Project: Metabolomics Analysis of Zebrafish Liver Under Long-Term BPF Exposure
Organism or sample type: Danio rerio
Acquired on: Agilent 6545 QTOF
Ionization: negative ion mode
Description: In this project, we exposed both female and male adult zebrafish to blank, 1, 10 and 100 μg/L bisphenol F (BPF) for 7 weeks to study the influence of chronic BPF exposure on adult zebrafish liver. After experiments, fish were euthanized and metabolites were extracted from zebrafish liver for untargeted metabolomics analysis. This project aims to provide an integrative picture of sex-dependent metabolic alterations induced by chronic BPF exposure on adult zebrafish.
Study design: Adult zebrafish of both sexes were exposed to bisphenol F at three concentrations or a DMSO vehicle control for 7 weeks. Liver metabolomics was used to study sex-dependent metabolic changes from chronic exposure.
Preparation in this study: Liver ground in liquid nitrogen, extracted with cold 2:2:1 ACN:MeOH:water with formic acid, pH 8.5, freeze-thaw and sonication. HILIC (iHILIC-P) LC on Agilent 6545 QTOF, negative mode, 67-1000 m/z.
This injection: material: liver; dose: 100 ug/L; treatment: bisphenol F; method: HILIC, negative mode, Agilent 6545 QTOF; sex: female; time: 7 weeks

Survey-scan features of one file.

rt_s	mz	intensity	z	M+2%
105	325.2	1.2e3	1	-
105	97.0	8.1e2	-	-
105	763.6	5.8e2	1	-
105	846.6	4.2e2	-	-
106	114.9	4.6e3	-	-
106	116.9	3.1e3	-	-
106	228.0	2.1e3	-	-
106	297.2	8.7e2	-	-
106	143.1	6.3e2	-	-
106	238.1	5.9e2	-	-
106	199.0	5.9e2	-	-
107	249.0	1.3e5	1	-
107	113.0	2.2e3	-	-
107	237.1	2.2e3	1	19
107	183.0	1.6e3	-	-
107	311.2	1.6e3	-	-
107	101.0	8.7e2	-	-
107	339.2	6.6e2	-	-
107	167.1	5.3e2	-	-
108	333.1	6.5e2	-	-
109	582.3	1.6e4	1	-
109	584.4	7.6e3	1	-
109	628.3	5.6e3	1	15
109	101.0	5.0e2	-	-
109	241.1	4.2e2	-	-
110	556.3	1.2e5	1	3
110	514.3	1.3e4	-	-
110	617.3	1.1e4	-	-
110	480.3	9.2e3	1	-
110	452.3	8.8e3	-	-
110	524.3	8.1e3	-	-
110	540.3	7.9e3	-	-
110	580.3	5.6e3	-	-
110	619.3	5.5e3	-	-
110	599.3	3.4e3	-	-
110	409.2	2.9e3	-	-
110	478.3	2.7e3	-	-
110	547.3	2.5e3	-	-
110	498.3	2.3e3	-	-
110	129.0	1.8e3	-	-
